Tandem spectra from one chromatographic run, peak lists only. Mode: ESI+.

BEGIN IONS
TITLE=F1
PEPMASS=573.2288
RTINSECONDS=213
573.2322 100
459.2065 19
460.2023 10
529.2335 7
477.2163 5
513.2161 4
469.2246 4
530.2637 4
485.1853 4
511.2215 3
283.0963 3
425.2312 3
399.1719 3
417.1792 3
97.0331 3
373.1765 3
555.2041 2
145.0281 2
478.2092 2
554.2148 2
313.1155 2
434.6879 2
END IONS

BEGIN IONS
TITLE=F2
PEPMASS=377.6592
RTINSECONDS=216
377.6578 100
368.6564 14
362.6579 8
363.1543 8
354.6585 5
330.0674 4
363.6624 4
348.6509 4
127.0150 4
292.1260 4
355.1476 3
328.0858 3
189.0498 3
219.0433 3
247.1116 3
360.1631 3
359.1637 3
147.0273 2
184.0685 2
346.0774 2
362.3114 2
228.0294 2
END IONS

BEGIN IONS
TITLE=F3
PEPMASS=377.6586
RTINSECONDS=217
377.6606 100
368.6549 20
360.1503 10
354.6570 8
370.6713 6
369.1512 4
214.0905 4
248.0983 3
325.1562 3
229.0894 3
160.0101 3
354.1509 3
157.0517 3
243.0308 3
345.1337 3
348.6590 3
320.8878 3
161.0069 3
179.1173 3
299.0020 3
305.1210 3
310.1141 3
END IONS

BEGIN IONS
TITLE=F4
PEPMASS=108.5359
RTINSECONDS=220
87.0033 100
96.0076 45
95.0136 23
80.9934 21
END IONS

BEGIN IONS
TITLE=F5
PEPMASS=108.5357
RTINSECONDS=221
98.5109 100
87.0034 21
96.0088 12
97.5106 8
89.5077 6
100.0186 5
END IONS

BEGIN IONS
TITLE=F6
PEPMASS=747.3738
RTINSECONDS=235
383.6762 100
747.3788 62
384.1792 43
732.3668 18
609.3095 17
722.3904 17
723.3911 15
374.6717 11
384.6872 11
720.3618 10
385.1782 9
671.6730 7
738.8607 7
579.2737 7
368.6682 7
733.3674 5
337.1178 5
385.7089 5
636.3416 5
375.1721 5
721.3826 5
730.4022 5
END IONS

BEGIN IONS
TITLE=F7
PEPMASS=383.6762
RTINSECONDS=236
383.6757 100
374.6721 9
368.6671 3
375.1747 2
318.1300 2
369.1793 2
265.1361 1
313.0935 1
167.1127 1
376.6678 1
233.0585 1
287.1183 1
245.0680 1
249.1133 1
370.1862 1
354.6718 1
358.1174 1
163.0449 1
207.0568 1
268.0936 1
321.0835 1
256.0607 1
END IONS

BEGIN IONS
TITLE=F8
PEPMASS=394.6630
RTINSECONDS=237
279.1431 100
322.1462 18
288.1483 15
99.0462 11
270.1327 10
233.1015 10
215.0656 9
249.1152 9
159.0313 8
216.1113 7
185.0898 7
258.1176 7
279.0980 7
170.0653 7
337.1102 7
383.1615 7
121.1023 6
331.1467 6
375.1442 6
271.1357 6
313.0681 6
130.0645 6
END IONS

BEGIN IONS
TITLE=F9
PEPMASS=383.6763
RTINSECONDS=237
383.6770 100
374.6641 19
313.1432 10
279.1443 9
279.1269 8
369.1724 7
368.6722 6
191.0785 6
367.0434 6
349.1779 6
219.0622 5
363.0358 5
173.9866 5
229.0833 5
328.0318 5
110.0714 5
359.0345 5
371.1523 4
314.1655 4
324.0607 4
352.1496 4
121.1018 4
END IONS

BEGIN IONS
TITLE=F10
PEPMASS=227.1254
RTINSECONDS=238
227.1262 100
213.0543 6
207.9834 6
184.9694 4
175.0373 3
187.0376 3
206.0163 2
189.0539 2
204.9650 2
185.0545 2
223.0826 2
150.1089 2
173.0970 2
202.9774 2
186.9615 2
147.0419 1
185.1030 1
83.0185 1
149.0080 1
158.9631 1
200.9469 1
207.0411 1
END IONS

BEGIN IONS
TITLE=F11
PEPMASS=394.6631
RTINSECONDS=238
279.1432 100
270.1391 30
383.1485 24
288.1475 23
383.6532 21
258.1153 19
253.1066 19
224.1028 17
251.1099 14
235.1095 13
208.0914 12
242.1022 12
378.6768 12
230.1054 11
231.1197 11
249.1130 11
207.0588 11
267.1068 11
321.1223 11
183.1195 10
172.0743 10
185.1360 10
END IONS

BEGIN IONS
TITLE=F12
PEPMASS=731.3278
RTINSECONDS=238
731.3304 100
376.1505 28
713.3298 26
728.3895 22
523.3053 19
714.3346 16
583.3224 15
729.3931 10
707.3182 10
687.3448 9
721.3216 9
565.3080 8
505.2910 8
376.6547 7
474.2352 7
609.3056 7
584.3362 6
603.2873 6
405.1843 5
193.1259 5
307.2041 5
666.2842 5
END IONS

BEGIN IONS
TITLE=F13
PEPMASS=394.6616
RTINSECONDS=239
279.1447 100
288.1492 42
270.1342 40
203.0999 25
377.8926 22
213.0547 20
383.1537 17
225.0833 17
257.0720 17
280.1693 16
113.0829 15
195.0901 15
350.3808 15
353.1090 15
251.9222 15
185.1338 15
301.1299 15
349.1601 15
324.3964 14
269.9215 13
380.0724 13
193.0538 13
END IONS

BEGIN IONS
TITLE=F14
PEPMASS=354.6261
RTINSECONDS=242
343.1194 100
332.1096 62
281.0876 41
352.1197 31
236.0921 29
311.0925 27
305.0808 26
341.1113 25
293.0761 22
216.0716 17
331.1062 17
259.0876 17
183.1209 16
272.0777 16
241.0845 15
289.0723 15
223.0986 14
279.0942 14
337.1072 14
134.1093 13
157.0463 13
269.0519 13
END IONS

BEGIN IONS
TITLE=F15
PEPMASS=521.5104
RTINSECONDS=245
507.5002 100
498.4901 42
508.0078 17
510.0077 17
507.4319 14
177.0572 13
499.1384 12
498.7312 11
127.0390 11
430.8575 10
513.1273 10
198.9547 9
243.1359 9
508.4953 9
467.2063 9
166.0602 8
498.9921 8
417.8400 8
431.5043 8
80.0554 7
177.1075 7
401.8496 7
END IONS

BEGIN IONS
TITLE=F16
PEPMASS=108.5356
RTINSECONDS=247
98.5126 100
96.0098 24
106.5378 9
END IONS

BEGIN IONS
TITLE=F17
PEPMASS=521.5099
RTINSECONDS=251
498.4903 100
499.0007 56
474.7310 48
507.5023 35
428.9858 23
508.5008 23
507.9972 22
237.0400 19
507.4508 18
353.8656 18
270.9257 17
393.1979 17
500.2780 16
161.0995 15
305.1412 15
339.1279 15
397.1574 15
101.0572 14
272.0800 14
468.1535 14
477.0146 14
404.4768 13
END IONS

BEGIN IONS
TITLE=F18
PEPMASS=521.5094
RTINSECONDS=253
498.4959 100
507.4938 55
508.0028 44
474.7344 36
456.0452 19
261.0613 18
438.8427 18
475.7380 18
473.0154 18
207.0634 16
518.9989 14
303.1270 14
357.2051 14
410.8305 14
459.1341 14
519.2916 14
155.0608 13
171.0375 13
247.9230 13
444.4821 13
489.9105 13
242.0784 12
END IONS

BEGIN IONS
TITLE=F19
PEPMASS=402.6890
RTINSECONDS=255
402.6907 100
130.0653 21
170.0619 6
388.6940 5
339.1542 4
353.1494 3
338.1528 2
393.6992 2
326.6636 2
245.0862 2
324.1808 2
378.1490 2
389.2017 2
301.1449 2
367.6802 2
220.1124 2
389.7079 2
131.0686 2
340.1337 2
213.0928 2
310.7059 2
338.6725 2
END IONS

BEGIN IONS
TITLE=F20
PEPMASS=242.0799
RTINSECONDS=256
226.2014 100
146.0317 91
227.1394 89
190.0570 80
198.2259 80
224.7635 80
169.0908 71
157.0163 69
213.0542 69
227.0526 69
168.0875 60
201.0482 60
177.0450 57
215.0652 57
189.0652 54
173.0903 49
185.0579 49
215.1049 49
225.9222 37
END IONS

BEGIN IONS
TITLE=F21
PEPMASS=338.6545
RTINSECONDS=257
337.1031 100
258.1223 11
288.1297 8
227.1191 8
267.1305 7
98.9758 6
220.8906 5
215.1791 5
197.0409 5
199.1502 5
154.0865 5
233.1147 5
237.0945 5
240.9324 5
116.9977 4
123.0439 4
261.7894 4
278.9415 4
285.1037 4
169.1047 4
270.1254 4
325.0184 4
END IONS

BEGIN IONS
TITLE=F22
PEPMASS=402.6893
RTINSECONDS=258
402.6885 100
130.0650 11
388.6891 8
247.1284 5
359.1278 5
275.0920 4
298.1365 4
395.1285 4
314.1059 4
390.9100 4
228.1091 3
283.1991 3
369.9244 3
339.1437 3
215.0407 3
309.1227 3
357.2877 3
217.0486 3
254.0764 3
393.6633 3
269.9305 3
160.9915 3
END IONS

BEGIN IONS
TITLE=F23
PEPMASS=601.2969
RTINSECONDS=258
601.2947 100
541.2835 11
599.2496 9
542.2790 6
497.2900 5
482.2589 4
508.2591 4
512.7506 3
481.2335 3
334.3688 3
598.7995 3
543.2626 3
437.2671 3
599.2931 3
599.1610 3
325.1141 3
541.6690 3
185.1322 3
191.0209 3
340.6670 3
483.3234 3
515.1152 3
END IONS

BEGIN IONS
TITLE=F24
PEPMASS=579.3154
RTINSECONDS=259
459.2730 100
145.0995 44
441.2668 41
423.2529 40
395.2522 40
460.2785 40
442.2745 35
537.2076 26
177.0867 22
179.1066 20
187.1440 20
399.2462 20
381.2420 20
233.1545 20
209.1239 18
231.1347 17
197.1287 17
131.0877 16
173.1297 16
325.2054 15
519.3109 14
287.2023 14
END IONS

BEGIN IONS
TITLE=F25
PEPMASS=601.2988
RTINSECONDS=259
601.2923 100
599.2548 20
541.2819 19
135.0447 12
557.3459 11
277.1554 11
186.0178 10
317.1380 10
558.9398 10
598.9727 10
340.8948 10
515.2371 10
453.8031 9
481.2578 9
474.7701 9
477.8456 9
577.1873 9
598.6744 9
394.2098 9
437.6783 9
404.7992 9
337.1061 8
END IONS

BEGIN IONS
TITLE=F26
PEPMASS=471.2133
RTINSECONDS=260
471.2188 100
227.0941 13
365.1763 12
267.1185 12
245.1447 10
211.1059 8
133.1048 8
107.0854 8
228.0983 8
281.1495 7
429.2155 7
245.0444 6
393.2233 6
287.0893 6
181.0484 6
296.1096 6
328.9150 6
132.0390 6
205.0959 6
378.3849 6
144.0590 5
285.1946 5
END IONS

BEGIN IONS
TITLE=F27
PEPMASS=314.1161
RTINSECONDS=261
149.0594 100
264.9397 24
264.8775 20
262.9185 19
300.9017 17
126.0516 16
190.0508 16
269.9180 15
282.0914 15
238.9115 14
302.1010 14
312.2069 14
206.0918 14
241.0791 14
184.0599 13
259.1182 13
304.9296 13
222.0720 12
271.1210 12
294.9256 12
190.0018 11
211.9920 11
END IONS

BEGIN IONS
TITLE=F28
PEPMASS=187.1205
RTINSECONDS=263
187.1215 100
181.9477 12
144.9699 7
177.1678 6
108.0396 6
176.0956 5
176.9664 5
145.9929 5
159.9701 5
162.9948 5
169.0118 4
171.0551 4
163.9387 3
END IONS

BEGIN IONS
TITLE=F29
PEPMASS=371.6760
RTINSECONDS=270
371.6770 100
328.1538 7
207.0269 6
349.6555 6
350.1675 6
350.8102 4
182.0811 4
337.8706 4
205.0865 4
363.1544 3
172.0626 3
294.1296 3
311.9362 3
168.0694 3
230.1178 3
299.0542 3
335.6634 3
370.1433 3
131.0143 3
267.1035 3
369.2890 3
369.6643 3
END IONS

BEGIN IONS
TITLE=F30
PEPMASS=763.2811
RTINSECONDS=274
515.2309 100
231.0512 45
455.2095 28
516.2215 26
161.0568 25
411.2176 19
363.1932 17
269.1130 15
375.1921 15
419.1833 15
471.2409 14
315.1710 14
373.1748 14
412.2275 13
127.0382 13
487.2326 13
182.1113 11
279.1409 10
409.1977 10
451.2081 10
497.2226 10
145.0490 9
END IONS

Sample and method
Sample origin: Citrus sinensis
Mass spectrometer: maXis 4G
Preparation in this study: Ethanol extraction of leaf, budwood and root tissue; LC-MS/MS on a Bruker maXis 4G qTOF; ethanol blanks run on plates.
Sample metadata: extract: ethanol
Title: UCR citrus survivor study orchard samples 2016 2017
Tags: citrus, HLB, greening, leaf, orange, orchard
